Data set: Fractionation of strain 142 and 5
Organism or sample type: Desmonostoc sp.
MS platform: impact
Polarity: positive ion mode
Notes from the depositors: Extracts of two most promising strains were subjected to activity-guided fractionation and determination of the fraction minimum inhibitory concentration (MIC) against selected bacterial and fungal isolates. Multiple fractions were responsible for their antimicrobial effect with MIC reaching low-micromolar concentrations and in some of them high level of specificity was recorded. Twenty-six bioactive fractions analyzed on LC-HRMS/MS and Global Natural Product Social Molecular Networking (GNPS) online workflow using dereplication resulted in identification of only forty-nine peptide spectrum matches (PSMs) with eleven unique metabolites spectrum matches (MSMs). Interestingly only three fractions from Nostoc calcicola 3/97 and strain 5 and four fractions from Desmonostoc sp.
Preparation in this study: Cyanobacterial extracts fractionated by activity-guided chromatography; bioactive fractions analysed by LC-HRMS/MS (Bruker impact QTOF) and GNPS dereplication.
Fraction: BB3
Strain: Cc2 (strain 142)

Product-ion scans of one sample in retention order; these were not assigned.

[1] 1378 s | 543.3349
191.1071:999 192.1103:113 207.1019:50 209.1183:99 251.0928:77 253.1083:575 254.1115:67 255.1223:32 543.3395:39

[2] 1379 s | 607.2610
165.1300:12 313.1861:12 313.2789:16 315.2068:12 317.1713:13 317.2151:27 329.1753:38 330.1812:37 331.1913:24 333.2072:209 334.2122:14 547.2358:80 548.2465:42 549.2546:21 605.2448:51 605.4182:150 607.2610:999

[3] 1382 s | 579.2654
124.0873:17 157.1236:20 305.1758:27 577.3763:91 577.4120:106 579.2665:999

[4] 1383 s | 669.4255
652.1755:54 667.4308:96 669.4269:999

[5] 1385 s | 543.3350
191.1070:999 192.1107:96 207.1026:39 209.1178:96 251.0922:83 253.1080:653 254.1112:103 255.1238:81

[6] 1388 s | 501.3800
117.0914:7 172.1184:5 175.1324:5 191.1030:6 193.1236:12 195.1016:6 209.0815:18 225.1134:41 235.0941:9 237.1122:6 499.3446:41 501.3817:999

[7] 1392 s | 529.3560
191.1073:51 193.1227:999 194.1264:109 237.1132:579 238.1173:80

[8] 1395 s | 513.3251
205.0860:124 221.0805:90 223.0972:999 224.1016:140 225.1117:34 313.2181:43 511.3672:93

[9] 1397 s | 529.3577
191.1057:35 193.1227:999 194.1252:103 235.0997:38 237.1132:584 238.1166:81 485.3678:32 529.3574:53

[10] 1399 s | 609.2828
333.2075:15 531.2455:35 548.2406:12 549.2526:21 559.2360:26 578.2519:9 591.2666:191 592.2743:53 607.2684:19 607.4022:9 607.4419:12 609.2780:999

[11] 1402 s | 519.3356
124.0866:45 191.1072:999 192.1116:86 209.1181:86 253.1074:451 254.1080:56 517.3738:396 519.3406:346

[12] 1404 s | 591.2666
459.2292:5 531.2404:6 532.2534:6 533.2574:13 589.2505:12 589.4375:117 591.2664:999

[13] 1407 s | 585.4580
117.0934:75 133.0853:66 309.2440:54 511.4256:61 567.4434:80 585.4565:999

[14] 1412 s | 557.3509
191.1073:999 192.1102:128 267.1232:228 557.3551:48

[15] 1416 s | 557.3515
191.1073:999 192.1114:98 267.1232:164 557.3508:79

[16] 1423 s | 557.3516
191.1069:999 192.1116:89 267.1240:164 268.1263:32 557.3563:72

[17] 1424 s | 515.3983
514.3888:19 515.3287:46 515.3978:999

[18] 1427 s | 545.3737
191.1056:27 253.1077:20 545.3728:999

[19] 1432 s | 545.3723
545.3727:999

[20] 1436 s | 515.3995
515.3276:54 515.3969:999

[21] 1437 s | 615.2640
117.0938:51 539.2475:999 540.2497:320 615.2684:148

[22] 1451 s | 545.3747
543.3583:19 545.3723:999

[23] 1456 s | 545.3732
543.3555:21 545.3729:999

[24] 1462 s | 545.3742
545.3717:999

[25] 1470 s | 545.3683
543.3586:17 545.3730:999

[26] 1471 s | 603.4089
603.4128:999

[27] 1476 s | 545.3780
543.3584:19 545.3713:999

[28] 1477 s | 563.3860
561.3719:34 561.4050:40 563.3822:999

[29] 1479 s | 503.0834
116.0536:589 172.1179:999 173.1199:196 501.3167:56 501.3434:92 501.3840:545

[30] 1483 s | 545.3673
543.3563:16 545.3728:999
